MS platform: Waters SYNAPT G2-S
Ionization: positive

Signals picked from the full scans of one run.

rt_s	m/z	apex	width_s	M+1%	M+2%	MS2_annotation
72	721.5051	2.4e5	13	45	10
76	663.4523	5.7e5	13	42	-	Tris(2,4-di-tert-butylphenyl)phosphate, C42H63O4P [M+H]+
76	701.4080	2.2e5	13	40	-
76	284.2944	5.0e4	17	-	-
76	430.2429	4.5e4	17	-	-
76	608.3922	2.7e4	26	-	-
76	750.5204	9.3e3	21	49	-
81	301.2164	2.2e4	14	-	-
81	285.2212	1.4e4	14	-	-
81	303.2314	1.4e4	14	-	-
81	567.3277	1.3e4	17	-	-
81	145.1015	7.7e3	17	-	-
81	123.1174	7.7e3	14	-	-
84	849.5043	2.2e5	21	-	-
84	385.2730	1.4e5	21	-	-
84	679.4383	4.6e4	25	-	-
84	767.4900	1.9e4	25	-	-
84	423.3268	9.7e3	17	-	-
84	547.3595	9.4e3	17	-	-
84	533.3460	8.6e3	25	-	-
89	445.2913	1.3e4	16	-	-
93	165.0483	1.6e4	16	-	-
93	271.0598	1.1e4	16	-	-
97	332.3309	2.5e5	16	22	-
97	769.5445	5.2e4	17	-	-
97	360.3619	3.2e4	16	-	-
102	806.5677	5.9e6	21	-	-	C46H80NO8P [M+H]+
102	844.5229	1.0e6	21	-	-
102	820.5797	3.3e4	26	-	-
102	787.4578	1.2e4	25	-	-
106	805.5549	4.0e5	14	-	-
106	778.5362	1.5e5	23	-	-
106	792.5515	4.6e4	26	49	-
106	794.5663	2.8e4	26	-	-
106	768.5503	2.8e4	21	-	-
111	758.5675	2.9e6	13	43	17	C42H81NO8P+
111	756.5518	6.2e5	13	-	-
111	184.0738	4.0e5	18	5	-
111	623.5015	1.2e5	18	-	-
111	790.5353	5.3e4	30	-	-
111	599.5016	3.2e4	23	-	-
111	805.4171	2.5e4	23	-	-
111	849.4434	2.2e4	30	-	-
111	385.2731	1.8e4	14	-	-
111	125.0001	1.5e4	18	-	-
114	496.3390	5.2e6	14	-	-	LPC 16:0, C24H50NO7P [M+H]+
114	478.3283	2.1e5	14	23	-
114	478.2612	1.2e5	16	27	-
114	460.2509	5.2e4	21	30	-
114	480.3082	4.8e4	18	24	-
114	484.2813	3.0e4	26	-	-
114	335.2365	1.8e4	21	25	-
114	513.2980	1.8e4	26	-	-
114	353.2469	1.7e4	21	26	-
114	462.2975	1.5e4	12	-	-
119	515.3133	4.8e4	17	-	-
119	267.1450	2.1e4	38	16	-
119	664.3436	1.2e4	17	37	-
123	480.2765	2.3e6	17	27	-
123	499.2906	1.0e5	17	-	-
123	497.3026	9.8e4	17	-	-
123	355.2625	8.3e4	17	24	-
123	450.2660	5.0e4	21	28	-
123	126.0224	3.8e4	21	-	-
123	552.2376	3.8e4	21	26	-
123	159.1171	1.0e4	30	-	-
123	536.2638	9.4e3	21	-	-
123	309.2568	9.0e3	17	-	-
123	208.0637	8.5e3	21	-	-
127	590.1931	8.9e3	26	24	-
135	844.5226	2.4e4	43	51	-
135	541.2611	1.8e4	26	24	9
135	153.0667	9.1e3	33	-	-
135	797.5254	8.7e3	35	61	-
135	365.1569	7.9e3	42	-	-
140	250.0935	1.2e5	38	12	-
140	136.0622	8.1e4	42	6	-
140	629.3129	2.1e4	21	26	-
140	673.3387	2.1e4	21	26	13
140	585.2867	1.7e4	26	29	10
140	652.4093	9.6e3	21	31	-
140	608.3840	9.2e3	21	-	-
144	717.3645	1.9e4	17	30	14
144	761.3911	1.9e4	17	34	-
144	696.4355	9.9e3	17	-	-
144	740.4628	7.8e3	21	-	-
149	596.2986	5.1e4	51	31	-
149	849.4436	1.5e4	16	-	-
149	805.4166	1.4e4	16	39	-
149	634.2542	1.3e4	35	33	22
149	552.3084	1.1e4	51	-	-
149	828.5102	7.7e3	16	-	-
153	167.0930	3.1e4	30	10	-
153	610.1828	9.8e3	153	-	-
153	285.0982	9.1e3	33	-	-
153	139.0985	7.6e3	30	-	-
156	448.3416	1.5e4	33	31	-
161	465.2831	2.3e4	51	-	-
165	806.5676	4.8e5	22	46	24	C46H80NO8P [M+H]+
165	538.2792	1.0e5	156	27	11
